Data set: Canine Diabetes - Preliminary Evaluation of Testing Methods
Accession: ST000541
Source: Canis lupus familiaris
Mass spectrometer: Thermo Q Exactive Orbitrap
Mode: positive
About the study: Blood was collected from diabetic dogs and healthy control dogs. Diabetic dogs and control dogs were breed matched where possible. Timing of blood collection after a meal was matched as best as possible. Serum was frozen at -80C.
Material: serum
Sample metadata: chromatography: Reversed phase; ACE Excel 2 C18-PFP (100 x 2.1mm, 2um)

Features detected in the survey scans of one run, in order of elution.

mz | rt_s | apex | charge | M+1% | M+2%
121.0062 | 74 | 9.5e5 | - | - | -
144.1017 | 74 | 5.8e5 | 1 | 9 | -
157.0969 | 74 | 5.0e5 | - | - | -
124.0392 | 74 | 4.7e5 | - | - | -
159.0052 | 74 | 1.1e6 | - | - | -
88.0393 | 74 | 8.7e5 | - | - | -
171.0760 | 74 | 6.6e5 | 1 | 8 | -
202.0503 | 74 | 3.9e5 | - | - | -
107.5054 | 74 | 2.2e5 | - | - | -
156.5157 | 74 | 1.9e5 | - | - | -
159.0761 | 75 | 2.0e5 | - | - | -
128.5249 | 75 | 9.2e5 | - | - | -
109.0282 | 75 | 8.7e5 | - | - | -
186.0981 | 75 | 5.2e5 | - | - | -
108.5133 | 75 | 1.9e5 | - | - | -
94.0011 | 75 | 1.7e5 | - | - | -
144.5057 | 75 | 1.3e6 | - | - | -
132.9979 | 75 | 1.1e6 | - | - | -
144.0102 | 75 | 9.0e5 | - | - | -
117.5187 | 75 | 8.7e5 | - | - | -
155.0159 | 75 | 8.4e5 | 2 | 9 | -
155.0812 | 75 | 8.3e5 | 1 | 7 | -
152.5132 | 75 | 7.6e5 | - | - | -
87.4982 | 75 | 7.2e5 | - | - | -
135.5193 | 75 | 5.6e5 | - | - | -
132.5019 | 75 | 4.7e5 | - | - | -
99.0138 | 75 | 4.2e5 | - | - | -
145.5043 | 75 | 3.8e5 | - | - | -
119.0134 | 75 | 3.7e5 | - | - | -
126.5198 | 75 | 3.0e5 | - | - | -
170.5004 | 75 | 2.4e5 | - | - | -
167.0370 | 75 | 2.0e5 | - | - | -
173.0056 | 75 | 1.7e5 | - | - | -
110.0200 | 75 | 9.7e5 | - | - | -
161.4952 | 75 | 8.5e5 | - | - | -
118.0148 | 75 | 7.3e5 | - | - | -
89.5067 | 75 | 4.5e5 | - | - | -
123.9927 | 75 | 4.4e5 | - | - | -
111.0202 | 75 | 4.2e5 | - | - | -
170.9966 | 75 | 4.1e5 | - | - | -
97.5144 | 75 | 4.0e5 | - | - | -
84.9954 | 75 | 3.1e5 | - | - | -
162.9900 | 75 | 3.0e5 | - | - | -
77.9986 | 75 | 2.5e5 | - | - | -
144.9919 | 75 | 2.0e5 | - | - | -
83.0216 | 75 | 2.0e5 | - | - | -
123.4967 | 75 | 2.0e5 | - | - | -
144.0052 | 75 | 1.8e5 | - | - | -
99.5121 | 76 | 7.7e5 | - | - | -
135.5006 | 76 | 6.8e5 | - | - | -
125.0030 | 76 | 6.2e5 | - | - | -
207.9980 | 76 | 4.1e5 | - | - | -
181.5069 | 76 | 4.0e5 | - | - | -
115.0119 | 76 | 3.0e5 | - | - | -
192.9641 | 76 | 2.1e5 | - | - | -
75.9901 | 76 | 2.1e5 | - | - | -
136.4992 | 76 | 2.0e5 | - | - | -
130.0498 | 76 | 8.8e5 | 1 | 6 | -
172.0601 | 76 | 7.7e5 | 1 | 7 | -
106.0107 | 76 | 4.0e5 | - | - | -
100.5099 | 76 | 3.5e5 | - | - | -
112.0426 | 76 | 3.3e5 | - | - | -
154.9898 | 76 | 2.7e5 | - | - | -
175.0012 | 76 | 2.2e5 | - | - | -
96.0155 | 76 | 2.2e5 | - | - | -
82.5371 | 76 | 2.1e5 | - | - | -
136.0425 | 76 | 6.7e5 | 1 | 6 | 5
196.9789 | 76 | 5.8e5 | - | - | -
234.1442 | 76 | 2.5e5 | - | - | -
186.9559 | 76 | 2.1e5 | - | - | -
202.9959 | 76 | 2.0e5 | - | - | -
142.5200 | 76 | 1.7e5 | - | - | -
106.5069 | 76 | 4.7e5 | - | - | -
178.9682 | 77 | 8.2e5 | - | - | -
259.0918 | 77 | 7.7e5 | 1 | 12 | -
148.0425 | 77 | 7.1e5 | - | - | -
162.1121 | 77 | 3.3e5 | - | - | -
219.9945 | 77 | 2.6e5 | - | - | -
162.0757 | 77 | 2.2e5 | - | - | -
219.1334 | 77 | 6.6e5 | 1 | 11 | -
147.0271 | 77 | 2.4e5 | - | - | -
153.5249 | 77 | 2.0e5 | - | - | -
86.0600 | 77 | 6.4e5 | 1 | 4 | -
85.0284 | 77 | 5.5e5 | - | - | -
127.0340 | 77 | 2.2e5 | - | - | -
120.5363 | 77 | 2.1e5 | - | - | -
162.9972 | 77 | 1.9e5 | - | - | -
194.0478 | 78 | 4.2e5 | - | - | -
120.0235 | 78 | 4.1e5 | - | - | -
202.0503 | 78 | 2.5e5 | - | - | -
145.0350 | 78 | 1.8e5 | - | - | -
111.0552 | 78 | 3.6e5 | - | - | -
138.0522 | 78 | 1.9e5 | - | - | -
148.0601 | 79 | 1.8e5 | - | - | -
205.0337 | 80 | 1.7e5 | - | - | -
91.0274 | 80 | 5.9e5 | - | - | -
247.0918 | 80 | 9.8e5 | 1 | 10 | -
172.5415 | 80 | 3.8e5 | 2 | 16 | -
113.0345 | 81 | 8.7e5 | 1 | 4 | -
269.0737 | 81 | 2.4e5 | - | - | -
146.0446 | 81 | 6.1e5 | - | - | -
129.0657 | 81 | 2.1e5 | - | - | -
160.1078 | 81 | 2.3e5 | - | - | -
186.9805 | 82 | 2.4e5 | - | - | -
130.0078 | 82 | 2.9e5 | - | - | -
157.9735 | 82 | 2.3e5 | - | - | -
132.0036 | 82 | 1.9e5 | - | - | -
157.0857 | 82 | 1.9e5 | - | - | -
172.0403 | 83 | 6.0e5 | - | - | -
234.0101 | 83 | 2.2e5 | - | - | -
188.0345 | 83 | 2.2e5 | - | - | -
171.1487 | 83 | 1.8e5 | - | - | -
229.1177 | 83 | 7.0e5 | 1 | 12 | -
170.0243 | 83 | 3.6e5 | - | - | -
183.0417 | 84 | 2.9e5 | 2 | 19 | -
212.1023 | 84 | 1.9e5 | - | - | -
209.0552 | 84 | 5.6e5 | 1 | 11 | -
329.0282 | 84 | 2.0e5 | - | - | -
162.5282 | 84 | 3.4e5 | 2 | 11 | -
170.5145 | 84 | 3.2e5 | 2 | 17 | -
155.0446 | 84 | 2.4e5 | - | - | -
208.0939 | 84 | 1.9e5 | - | - | -
102.0338 | 84 | 1.2e6 | - | - | -
136.0616 | 84 | 3.0e5 | - | - | -
176.1277 | 85 | 2.1e5 | - | - | -
176.0550 | 85 | 1.9e5 | - | - | -
131.0450 | 86 | 2.9e5 | - | - | -
174.0384 | 86 | 2.3e5 | - | - | -
156.0627 | 86 | 2.0e5 | - | - | -
150.0772 | 87 | 2.1e5 | - | - | -
90.9766 | 87 | 1.7e5 | - | - | -
129.0517 | 87 | 6.5e5 | 1 | 3 | -
154.0972 | 89 | 6.4e5 | 1 | 7 | -
137.0265 | 89 | 3.2e5 | - | - | -
148.0183 | 90 | 1.9e5 | - | - | -
131.0338 | 90 | 1.7e5 | - | - | -
176.9715 | 90 | 1.7e5 | - | - | -
83.0603 | 91 | 1.2e6 | 1 | 6 | -
296.0842 | 91 | 1.0e6 | 1 | 12 | -
112.0868 | 91 | 8.0e5 | 1 | 5 | -
569.1805 | 91 | 4.2e5 | 1 | 22 | -
70.0652 | 91 | 2.8e5 | - | - | -
162.0071 | 91 | 2.8e5 | - | - | -
247.1755 | 91 | 2.8e5 | 1 | 18 | -
358.0549 | 91 | 3.4e5 | 1 | 14 | -
403.1927 | 91 | 2.0e5 | 1 | 19 | -
108.5363 | 91 | 1.8e5 | - | - | -
124.0504 | 91 | 9.1e5 | 1 | 5 | -
293.0761 | 91 | 3.0e5 | 2 | 28 | -
186.0468 | 91 | 1.8e5 | - | - | -
111.0391 | 91 | 2.4e5 | - | - | -
143.0579 | 91 | 1.8e5 | - | - | -
517.1880 | 92 | 5.9e5 | 1 | 24 | -
217.1290 | 92 | 1.8e5 | - | - | -
163.0473 | 93 | 1.7e5 | - | - | -
169.0603 | 93 | 9.2e5 | 1 | 7 | 5
124.0629 | 93 | 8.1e5 | 1 | 6 | -
266.0738 | 94 | 2.1e5 | - | - | -
158.1172 | 94 | 1.4e6 | 1 | 9 | -
116.5282 | 94 | 2.1e5 | - | - | -
86.0964 | 95 | 2.4e5 | - | - | -
167.0924 | 95 | 3.7e5 | - | - | -
111.0916 | 97 | 5.3e5 | 1 | 8 | -
131.0337 | 97 | 3.1e5 | - | - | -
269.1237 | 97 | 2.3e5 | 1 | 12 | -
97.0284 | 98 | 5.0e5 | 1 | 5 | -
115.0390 | 98 | 3.5e5 | - | - | -
129.0547 | 98 | 3.4e5 | - | - | -
92.5222 | 98 | 2.4e5 | - | - | -
118.0498 | 99 | 3.1e5 | - | - | -
155.0812 | 99 | 3.6e5 | 1 | 7 | -
103.0501 | 101 | 2.5e5 | - | - | -
172.0399 | 101 | 7.2e5 | 1 | 7 | 5
195.1157 | 101 | 2.9e5 | 1 | 7 | -
162.0757 | 102 | 1.1e6 | 1 | 6 | -
120.0654 | 102 | 2.2e5 | - | - | -
130.0337 | 102 | 2.1e5 | - | - | -
258.1077 | 104 | 2.0e5 | - | - | -
231.0833 | 105 | 3.9e5 | 1 | 10 | -
188.1277 | 105 | 6.2e5 | 1 | 10 | -
114.0661 | 105 | 5.0e5 | 1 | 5 | -
226.1279 | 105 | 2.4e5 | - | - | -
153.5464 | 105 | 1.7e5 | - | - | -
208.0632 | 105 | 6.0e5 | 1 | 8 | 6
232.0122 | 106 | 4.0e5 | - | - | -
214.0017 | 106 | 3.8e5 | - | - | -
125.5285 | 106 | 3.6e5 | - | - | -
270.9999 | 106 | 3.4e5 | - | - | -
146.0415 | 106 | 3.4e5 | - | - | -
190.0818 | 106 | 3.4e5 | - | - | -
132.0310 | 106 | 3.1e5 | - | - | -
135.0355 | 106 | 2.4e5 | - | - | -
230.0450 | 106 | 2.0e5 | - | - | -
189.0866 | 106 | 1.8e5 | - | - | -
259.0917 | 106 | 1.1e6 | 1 | 10 | -
143.5390 | 106 | 7.9e5 | - | - | -
229.9740 | 106 | 6.0e5 | 1 | 9 | 8
109.0284 | 106 | 5.6e5 | - | - | -
111.5311 | 106 | 5.5e5 | - | - | -
178.5415 | 106 | 4.0e5 | 2 | 14 | -
